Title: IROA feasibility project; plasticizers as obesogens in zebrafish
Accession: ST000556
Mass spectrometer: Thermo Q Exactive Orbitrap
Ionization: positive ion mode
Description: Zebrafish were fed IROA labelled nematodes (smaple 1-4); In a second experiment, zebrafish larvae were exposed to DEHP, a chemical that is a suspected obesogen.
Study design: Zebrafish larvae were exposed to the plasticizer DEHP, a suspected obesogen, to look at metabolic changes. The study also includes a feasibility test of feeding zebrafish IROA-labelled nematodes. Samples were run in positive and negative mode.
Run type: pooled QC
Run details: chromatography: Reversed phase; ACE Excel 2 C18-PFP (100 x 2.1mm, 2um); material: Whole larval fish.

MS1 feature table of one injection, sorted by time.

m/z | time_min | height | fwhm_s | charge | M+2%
83.060 | 2.50 | 1.0e6 | 6 | - | -
89.034 | 2.50 | 1.8e5 | 9 | - | -
135.109 | 2.51 | 1.4e5 | 2 | - | -
140.126 | 2.51 | 1.4e5 | 4 | - | -
70.013 | 2.56 | 5.9e5 | 60 | - | -
157.097 | 2.56 | 6.0e5 | 4 | 1 | -
188.054 | 2.56 | 1.7e5 | 4 | - | -
111.092 | 2.56 | 1.5e5 | 4 | - | -
166.072 | 2.56 | 5.3e5 | 4 | 1 | -
130.086 | 2.56 | 5.0e5 | 4 | 1 | -
173.078 | 2.62 | 2.0e5 | 4 | 1 | -
89.035 | 2.63 | 1.5e5 | 50 | - | -
294.154 | 2.63 | 2.3e5 | 6 | 1 | -
205.063 | 2.71 | 1.4e6 | 6 | 1 | -
133.049 | 2.74 | 1.3e5 | 5 | 1 | -
245.076 | 2.74 | 1.2e6 | 4 | 1 | 2
171.534 | 2.74 | 1.1e6 | 4 | 2 | -
267.058 | 2.74 | 7.0e5 | 4 | 1 | -
183.042 | 2.74 | 2.2e5 | 4 | 2 | -
329.029 | 2.74 | 1.4e5 | 4 | 1 | -
233.149 | 2.75 | 1.4e5 | 5 | 1 | -
169.061 | 2.76 | 1.3e5 | 4 | 1 | -
102.034 | 2.80 | 4.0e5 | 20 | - | -
128.019 | 2.83 | 4.3e5 | 106 | - | -
121.040 | 2.87 | 3.0e5 | 4 | 1 | -
139.050 | 2.88 | 1.0e6 | 4 | 1 | -
114.055 | 2.89 | 2.9e5 | 5 | 1 | -
221.095 | 2.90 | 1.3e5 | 5 | 1 | -
129.066 | 2.94 | 1.0e6 | 4 | 1 | -
294.154 | 2.94 | 3.8e5 | 6 | 1 | 2
161.136 | 2.97 | 6.5e5 | 7 | 1 | -
102.034 | 3.02 | 4.5e5 | 11 | - | -
116.107 | 3.03 | 2.0e5 | 7 | 1 | -
120.024 | 3.04 | 1.5e5 | 63 | - | -
162.058 | 3.04 | 7.2e5 | 5 | - | -
156.065 | 3.06 | 1.5e5 | 5 | 1 | -
153.041 | 3.09 | 3.0e5 | 4 | 1 | -
103.039 | 3.09 | 1.4e5 | 5 | - | -
200.128 | 3.12 | 1.4e5 | 6 | 1 | -
153.052 | 3.14 | 2.7e5 | 7 | - | -
113.060 | 3.14 | 2.2e5 | 7 | - | -
181.035 | 3.14 | 1.2e6 | 4 | 1 | 1
169.036 | 3.14 | 3.8e5 | 5 | 1 | -
143.997 | 3.20 | 1.2e6 | 61 | - | -
159.969 | 3.24 | 1.3e6 | 60 | - | -
162.058 | 3.29 | 3.5e5 | 4 | - | -
145.031 | 3.29 | 1.9e5 | 4 | - | -
84.960 | 3.32 | 7.9e5 | 64 | - | -
171.149 | 3.32 | 2.7e5 | 404 | - | -
233.149 | 3.34 | 1.6e5 | 4 | - | -
83.060 | 3.35 | 9.2e5 | 7 | - | -
147.044 | 3.35 | 6.4e5 | 5 | 1 | -
266.032 | 3.35 | 3.3e5 | 6 | 1 | -
226.045 | 3.35 | 1.5e5 | 5 | - | -
210.083 | 3.36 | 3.6e5 | 4 | - | -
171.075 | 3.36 | 7.1e5 | 5 | 1 | -
220.037 | 3.36 | 4.7e5 | 5 | 1 | 9
160.096 | 3.36 | 1.9e5 | 4 | - | -
119.049 | 3.36 | 7.4e5 | 5 | 1 | -
363.154 | 3.36 | 2.7e5 | 4 | - | -
142.095 | 3.37 | 3.8e5 | 5 | - | -
385.136 | 3.37 | 2.1e5 | 4 | 1 | -
137.079 | 3.37 | 5.5e5 | 5 | - | -
107.049 | 3.37 | 2.5e5 | 5 | - | -
184.086 | 3.38 | 8.2e5 | 5 | - | -
260.160 | 3.39 | 1.6e5 | 4 | - | -
168.063 | 3.39 | 4.5e5 | 4 | 1 | -
173.092 | 3.40 | 2.0e5 | 9 | 1 | -
146.081 | 3.42 | 2.6e5 | 6 | 1 | -
101.527 | 3.42 | 1.3e5 | 58 | - | -
100.033 | 3.42 | 2.9e5 | 58 | - | -
102.034 | 3.46 | 3.2e5 | 10 | - | -
148.976 | 3.46 | 2.7e5 | 61 | - | -
120.981 | 3.46 | 1.4e5 | 60 | - | -
160.108 | 3.49 | 2.7e5 | 6 | 1 | -
90.055 | 3.50 | 1.6e5 | 8 | - | -
90.055 | 3.54 | 1.8e5 | 78 | - | -
207.054 | 3.55 | 7.5e5 | 7 | - | -
111.048 | 3.55 | 3.4e5 | 8 | - | -
70.012 | 3.56 | 2.4e5 | 1 | - | -
128.076 | 3.56 | 1.0e6 | 6 | - | -
122.118 | 3.56 | 7.7e5 | 6 | - | -
173.066 | 3.56 | 2.2e5 | 7 | - | -
177.109 | 3.56 | 2.1e5 | 4 | - | -
165.124 | 3.56 | 1.6e5 | 6 | - | -
144.577 | 3.57 | 1.4e6 | 5 | 1 | -
277.150 | 3.57 | 2.6e5 | 4 | 1 | -
249.076 | 3.57 | 2.2e5 | 6 | - | -
262.086 | 3.57 | 1.9e5 | 4 | - | -
102.043 | 3.57 | 1.8e5 | 8 | - | -
257.030 | 3.57 | 1.3e5 | 6 | - | -
133.571 | 3.57 | 8.8e5 | 5 | - | -
309.100 | 3.57 | 7.2e5 | 4 | 1 | -
124.566 | 3.57 | 3.5e5 | 5 | - | -
178.102 | 3.57 | 2.2e5 | 4 | - | -
233.132 | 3.57 | 2.1e5 | 4 | 1 | -
357.174 | 3.57 | 1.5e5 | 4 | 1 | 7
143.038 | 3.57 | 1.5e5 | 5 | - | -
253.091 | 3.57 | 1.4e5 | 4 | 1 | -
83.060 | 3.58 | 5.0e5 | 6 | - | -
